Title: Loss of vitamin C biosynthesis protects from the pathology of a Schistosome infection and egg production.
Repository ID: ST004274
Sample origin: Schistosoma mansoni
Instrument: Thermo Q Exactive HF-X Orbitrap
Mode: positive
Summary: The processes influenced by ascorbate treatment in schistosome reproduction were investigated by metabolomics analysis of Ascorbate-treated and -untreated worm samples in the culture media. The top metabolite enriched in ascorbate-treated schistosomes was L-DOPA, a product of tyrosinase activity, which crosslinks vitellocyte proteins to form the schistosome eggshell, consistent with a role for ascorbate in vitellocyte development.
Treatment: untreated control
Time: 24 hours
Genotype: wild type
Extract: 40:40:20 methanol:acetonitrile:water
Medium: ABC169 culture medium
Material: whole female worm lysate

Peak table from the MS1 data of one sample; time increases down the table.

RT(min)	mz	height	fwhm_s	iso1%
2.55	766.572	1.9e5	7	-
2.55	391.283	1.7e5	16	-
2.55	798.538	1.7e5	11	-
2.55	195.138	1.6e5	26	-
2.57	230.139	1.5e6	33	16
2.57	130.086	1.2e6	22	-
2.57	257.147	4.3e5	6	-
2.57	546.398	2.7e5	14	-
2.57	748.608	1.6e5	12	-
2.57	119.085	1.2e5	7	-
2.59	200.200	1.7e6	22	-
2.59	255.158	3.7e5	7	-
2.59	747.570	3.2e5	8	-
2.59	208.169	2.8e5	8	-
2.59	81.070	1.8e5	17	-
2.59	807.636	1.5e5	7	-
2.59	305.124	1.5e5	14	-
2.59	302.196	1.4e5	11	-
2.59	244.203	1.2e5	7	-
2.61	314.305	1.5e5	5	-
2.61	195.087	1.3e5	5	-
2.61	148.096	1.1e5	7	-
2.63	118.089	2.3e6	8	13
2.63	101.059	1.5e5	8	-
2.65	462.145	2.6e5	5	-
2.65	927.677	1.6e5	8	-
2.67	258.278	1.2e6	7	-
2.67	118.083	1.2e6	12	-
2.67	755.603	9.6e5	16	46
2.67	783.635	9.2e5	14	-
2.67	757.619	5.4e5	19	-
2.67	123.080	4.5e5	10	-
2.67	123.029	3.1e5	40	-
2.67	74.097	3.0e5	9	-
2.67	899.645	1.9e5	17	-
2.69	729.588	1.5e6	11	34
2.69	781.620	6.1e5	16	-
2.71	165.102	1.6e6	9	-
2.71	675.541	1.6e6	10	38
2.71	252.268	9.8e5	8	-
2.71	120.065	8.3e5	7	-
2.71	673.525	7.9e5	9	28
2.71	206.138	5.7e5	10	-
2.71	264.268	5.1e5	11	-
2.71	600.400	4.3e5	9	-
2.71	190.143	3.7e5	7	-
2.72	703.572	1.8e6	11	50
2.72	641.447	1.6e6	7	25
2.72	268.263	1.4e6	7	-
2.72	608.462	1.4e6	10	40
2.72	606.447	1.2e6	7	-
2.72	580.432	1.1e6	7	46
2.72	428.372	9.0e5	5	-
2.72	99.055	7.8e5	87	-
2.72	784.638	6.3e5	14	51
2.72	426.356	5.7e5	5	-
2.72	286.273	4.5e5	9	-
2.72	285.289	3.9e5	6	-
2.72	604.431	3.1e5	7	-
2.74	360.361	2.6e6	6	26
2.74	176.070	2.3e6	6	-
2.74	576.401	2.3e6	6	33
2.74	298.345	2.1e6	7	21
2.74	538.385	1.7e6	5	45
2.74	371.326	1.6e6	6	-
2.74	80.049	1.5e6	6	-
2.74	538.422	1.5e6	6	-
2.74	380.330	1.4e6	6	-
2.74	330.336	1.4e6	7	-
2.74	534.294	1.3e6	7	-
2.74	536.370	1.3e6	7	-
2.74	434.338	1.2e6	5	-
2.74	225.378	1.2e6	7	-
2.74	279.169	1.1e6	5	-
2.74	149.074	1.1e6	6	-
2.74	254.247	1.1e6	7	-
2.74	494.359	1.0e6	6	-
2.74	562.325	1.0e6	9	-
2.74	1045.717	7.8e5	5	-
2.74	408.322	7.7e5	5	-
2.74	536.405	7.7e5	5	-
2.74	97.039	7.6e5	6	-
2.74	524.147	7.3e5	6	-
2.74	496.134	7.0e5	6	-
2.74	113.070	6.8e5	6	-
2.74	262.200	6.6e5	7	-
2.74	98.984	6.5e5	9	-
2.74	218.174	6.3e5	9	-
2.74	310.139	5.0e5	7	-
2.74	634.479	4.6e5	8	-
2.74	300.469	4.6e5	8	-
2.74	367.367	4.4e5	9	-
2.74	77.811	4.1e5	10	-
2.74	111.055	3.7e5	11	-
2.74	502.372	3.3e5	23	-
2.74	560.309	3.3e5	7	-
2.74	440.372	3.2e5	7	-
2.74	594.448	3.1e5	11	-
2.76	343.294	2.3e6	5	29
2.76	468.307	2.0e6	5	-
2.76	104.107	2.0e6	11	-
2.76	240.231	1.8e6	6	-
2.76	125.071	1.3e6	8	-
2.76	478.328	1.0e6	7	-
2.76	542.322	8.8e5	6	-
2.76	613.416	8.7e5	7	-
2.76	169.133	8.5e5	5	-
2.76	225.376	8.2e5	15	-
2.76	496.544	7.6e5	3	-
2.76	524.594	7.4e5	5	-
2.76	245.185	6.7e5	6	-
2.76	83.061	4.1e5	10	-
2.76	574.386	4.1e5	8	-
2.76	77.879	3.3e5	10	-
2.78	627.533	2.5e6	7	60
2.78	188.128	2.3e6	6	-
2.78	518.321	2.1e6	7	47
2.78	452.312	1.4e6	6	-
2.78	147.076	1.4e6	6	-
2.78	530.322	1.3e6	5	-
2.78	341.304	1.2e6	5	-
2.78	480.307	1.1e6	3	-
2.78	161.092	8.6e5	12	-
2.78	560.333	7.6e5	5	-
2.78	502.291	6.2e5	6	-
2.78	454.328	6.1e5	5	-
2.78	176.128	5.5e5	3	-
2.78	536.333	5.4e5	5	-
2.78	707.426	3.7e5	11	-
2.78	77.823	3.0e5	8	-
2.80	245.091	1.8e6	6	-
2.80	298.096	1.4e6	6	-
2.80	136.061	7.6e5	11	-
2.80	309.126	6.7e5	5	-
2.80	460.279	6.4e5	7	-
2.82	105.042	1.8e6	12	-
2.82	840.573	1.5e6	12	45
2.82	812.541	1.1e6	7	-
2.82	837.545	4.6e5	7	-
2.82	81.988	2.7e5	19	-
2.84	118.077	1.2e6	6	-
2.84	213.098	1.2e6	23	-
2.84	118.076	7.7e5	17	-
2.84	232.964	4.1e5	7	-
2.84	165.113	2.2e5	27	-
2.86	353.115	3.2e5	20	-
2.86	171.150	1.9e5	7	-
2.87	104.070	1.3e6	43	-
2.87	214.090	7.4e5	43	-
2.87	76.039	2.5e5	14	-
2.87	153.090	2.2e5	7	-
2.89	112.087	6.5e5	39	-
2.89	149.023	3.6e5	17	-
2.89	257.100	3.6e5	14	-
2.89	209.091	1.8e5	11	-
2.89	118.440	1.7e5	7	-
2.89	172.152	1.5e5	6	-
2.89	213.094	1.3e5	11	-
2.91	352.197	3.4e5	11	-
2.91	72.081	3.1e5	11	-
2.91	718.573	1.8e5	8	-
2.93	122.081	1.1e6	36	-
2.93	236.115	5.9e5	9	-
2.93	169.068	2.8e5	8	-
2.93	243.182	2.6e5	22	-
2.93	226.118	2.6e5	9	-
2.93	344.159	1.6e5	12	-
2.93	387.191	1.5e5	16	-
2.95	150.112	1.3e6	20	-
2.95	637.303	5.4e5	73	-
2.95	233.149	3.8e5	20	-
2.95	110.071	3.2e5	14	-
2.95	213.123	2.2e5	40	-
2.95	108.057	1.7e5	12	-
2.97	724.525	2.7e5	34	-
2.97	794.567	2.2e5	23	-
2.97	235.187	2.0e5	8	-
2.97	790.620	1.8e5	24	-
2.99	168.065	1.4e6	24	-
2.99	95.060	1.2e6	40	-
2.99	171.112	8.1e5	41	-
2.99	150.055	8.0e5	19	-
2.99	118.071	3.0e5	16	-
2.99	858.598	1.8e5	9	-
2.99	204.123	1.7e5	17	-
3.01	162.112	6.7e5	24	-
3.01	179.125	5.2e5	9	-
3.01	219.133	5.1e5	31	-
3.01	598.267	3.9e5	33	-
3.01	367.164	3.5e5	18	-
3.01	654.330	3.0e5	6	-
3.01	804.550	2.9e5	36	-
3.01	706.536	2.9e5	26	-
3.01	830.566	2.7e5	8	-
3.01	223.063	2.5e5	10	-
3.01	310.200	1.5e5	16	-
3.01	248.058	1.4e5	23	-
3.03	305.123	5.2e5	33	-
3.03	118.425	4.3e5	17	-
3.03	231.170	4.0e5	28	-
3.03	860.613	2.7e5	20	-
3.03	170.081	2.0e5	19	-
3.03	262.201	1.8e5	6	-
3.03	84.064	1.6e5	14	-
3.03	285.134	1.5e5	9	-
3.05	220.117	6.2e5	32	-
3.05	77.823	1.9e5	33	-
3.06	789.617	5.9e5	30	-
3.06	120.065	4.1e5	40	-
3.06	246.144	1.9e5	25	-
3.06	228.195	1.2e5	7	-
3.08	814.627	3.0e5	14	-
3.08	263.142	2.0e5	10	-
3.08	203.138	1.9e5	8	-
3.08	554.439	1.8e5	11	-
3.08	87.100	1.5e5	9	-
3.10	329.173	7.6e5	34	-
3.12	117.734	2.0e5	8	-
3.14	276.133	2.3e5	19	-
3.14	227.174	1.8e5	8	-
3.14	77.811	1.5e5	32	-
3.14	119.126	1.5e5	11	-
3.16	212.101	3.8e5	15	-
3.16	316.319	2.6e5	15	-
3.16	638.307	2.5e5	36	-
3.16	195.087	2.3e5	24	-
3.16	300.471	2.1e5	32	-
3.16	414.320	1.9e5	10	-
3.16	95.085	1.7e5	33	-
3.16	268.263	1.3e5	8	-
3.18	858.598	2.2e5	16	-
3.20	118.083	2.0e6	7	-
3.20	118.079	1.3e6	19	-
3.20	120.090	1.2e6	41	-
3.20	234.076	9.3e5	55	-
3.20	862.629	2.8e5	37	-
3.20	830.565	1.9e5	7	-
3.20	213.094	1.9e5	8	-
3.20	599.271	1.4e5	11	-
3.22	118.063	2.3e6	6	-
3.22	118.077	1.4e6	9	-
3.22	225.378	4.7e5	26	-
3.22	284.294	2.9e5	20	-
3.22	81.045	2.8e5	26	-
3.22	120.081	2.7e5	7	-
3.22	663.451	2.5e5	48	-
3.22	423.181	2.5e5	24	-
3.22	205.118	2.1e5	29	-
3.23	109.101	2.8e5	36	-
3.23	654.329	2.5e5	17	-
3.25	212.102	4.2e5	7	-
3.25	772.618	2.3e5	27	-
3.25	721.584	2.0e5	11	-
3.25	82.052	1.9e5	27	-
3.27	333.333	1.3e6	30	-
3.27	239.105	5.2e5	39	-
3.27	195.076	5.0e5	16	-
3.27	354.078	2.9e5	18	-
3.27	166.097	2.7e5	31	-
3.27	342.372	2.2e5	20	-
3.27	281.221	2.0e5	14	-
3.29	784.582	4.5e5	10	-
3.29	116.107	3.1e5	37	-
3.29	169.133	3.0e5	15	-
3.29	339.336	3.0e5	11	-
3.29	186.221	2.4e5	16	-
3.29	415.000	2.1e5	20	-
3.29	750.541	1.9e5	8	-
3.29	399.026	1.8e5	17	-
3.29	391.283	1.8e5	47	-
3.29	306.305	1.6e5	29	-
3.31	302.304	1.0e6	20	21
3.31	441.330	3.0e5	25	48
3.31	100.112	2.0e5	7	-
3.31	124.039	1.9e5	18	-
3.31	76.039	1.7e5	16	-
3.31	421.270	1.6e5	25	-
3.31	357.059	1.3e5	10	-
3.33	285.333	1.4e6	24	-
3.33	270.315	5.0e5	24	-
3.33	117.749	4.8e5	9	-
3.33	221.671	3.3e5	28	-
3.33	344.160	2.1e5	10	-
3.33	81.070	1.9e5	17	-
3.33	155.081	1.8e5	13	-
3.33	863.633	1.8e5	15	-
3.33	81.988	1.8e5	11	-
3.33	75.100	1.6e5	22	-
3.33	544.338	1.4e5	13	-
3.35	118.091	1.2e6	9	37
3.35	346.330	8.0e5	22	33
3.35	133.105	2.4e5	14	-
3.35	263.095	2.0e5	11	-
3.37	246.205	2.2e5	15	-
3.39	118.097	7.1e5	6	-
3.39	123.116	5.2e5	14	-
3.39	645.296	2.7e5	14	-
3.39	117.102	2.5e5	10	-
3.39	102.055	2.4e5	14	-
3.39	96.044	1.7e5	11	-
3.39	590.424	1.6e5	37	-
3.39	339.288	1.3e5	11	-
3.39	213.159	1.1e5	7	-
3.40	104.107	1.9e6	11	-
3.40	623.314	1.5e6	17	25
3.40	221.169	1.5e6	18	-
3.40	639.288	1.2e6	14	23
3.40	250.050	9.3e5	37	-
3.40	372.346	6.3e5	6	20
3.40	565.311	4.6e5	14	-
3.40	526.312	3.1e5	22	-
3.40	661.270	2.7e5	15	-
3.40	118.440	2.4e5	18	-
3.40	258.169	2.0e5	22	-
3.40	609.336	1.6e5	7	-
3.40	332.206	1.6e5	11	-
3.40	212.236	1.3e5	10	-
3.42	247.166	1.6e6	24	-
3.42	188.070	9.9e5	21	-
3.42	158.153	3.3e5	24	-
3.42	587.353	3.3e5	18	-
3.42	181.028	2.9e5	6	-
3.42	346.309	2.7e5	11	-
3.42	84.064	2.6e5	42	-
3.42	262.179	1.7e5	15	-
3.42	172.152	1.6e5	17	-
3.44	98.984	3.1e5	10	-
3.44	226.179	2.9e5	32	-
3.44	546.398	2.0e5	31	-
3.44	372.101	1.3e5	10	-
3.50	603.338	1.7e5	18	-
3.50	155.154	1.1e5	9	-
3.52	118.110	2.3e6	6	-
3.52	253.190	9.1e5	17	-
3.52	318.299	8.1e5	22	22
3.52	555.290	3.8e5	10	-
3.52	559.322	2.9e5	10	41
3.52	96.922	2.1e5	8	-
3.52	248.169	1.9e5	29	-
3.52	361.341	1.3e5	10	-
3.52	166.097	1.2e5	8	-
3.52	527.315	1.1e5	10	-
3.52	554.440	1.1e5	9	-
3.52	546.351	9.3e4	8	-
3.54	120.966	1.3e5	8	-
3.54	744.587	8.3e4	11	-
3.56	313.272	1.8e5	18	-
3.56	112.895	1.3e5	17	-
3.56	446.118	1.2e5	22	-
3.56	286.337	1.0e5	6	-
3.58	128.953	2.1e5	18	-
3.58	254.194	1.7e5	11	-
3.59	302.195	1.3e6	18	20
3.59	380.330	1.6e5	18	-
3.59	213.159	1.4e5	6	-
3.59	89.071	1.3e5	24	-
3.59	181.095	1.1e5	13	-
3.59	464.142	9.5e4	10	-
3.61	127.123	1.2e6	10	-
3.61	70.065	2.3e5	7	-
3.61	74.061	1.9e5	24	-
3.61	458.346	1.6e5	23	-
3.61	387.179	1.6e5	15	-
3.61	177.142	9.0e4	7	-
3.63	118.122	2.2e6	7	-
3.63	118.063	1.9e6	6	-
3.63	118.083	1.5e6	7	-
3.63	256.299	2.2e5	19	-
3.63	415.351	2.1e5	6	-
3.63	227.211	1.8e5	15	-
3.63	358.206	1.2e5	6	-
3.63	200.164	7.8e4	8	-
3.65	118.110	2.0e6	14	-
3.67	107.060	1.0e5	8	-
3.67	295.102	9.0e4	8	-
3.69	118.083	1.5e6	6	-
3.69	242.283	1.9e5	23	-
3.69	282.278	1.8e5	8	-
3.69	118.440	1.1e5	9	-
3.71	202.187	4.8e5	16	-
3.73	202.182	1.1e6	13	-
3.73	313.142	2.0e5	7	-
3.73	123.079	1.7e5	22	-
3.73	113.070	9.3e4	17	-
3.75	202.185	9.4e5	16	-
3.75	202.233	4.5e5	11	-
3.75	116.107	1.8e5	21	-
3.75	94.065	1.6e5	21	-
3.75	85.065	1.4e5	14	-
3.75	280.189	1.3e5	15	-
3.75	72.044	8.1e4	18	-
3.77	84.081	6.8e5	23	-
3.77	149.024	1.9e5	10	-
3.77	203.177	1.6e5	13	-
3.79	319.258	1.5e6	17	19
3.79	246.186	1.2e6	16	-
3.79	245.190	2.8e5	14	-
3.79	236.204	1.5e5	11	-
3.80	97.076	3.2e5	9	-
3.82	202.234	3.3e5	8	-
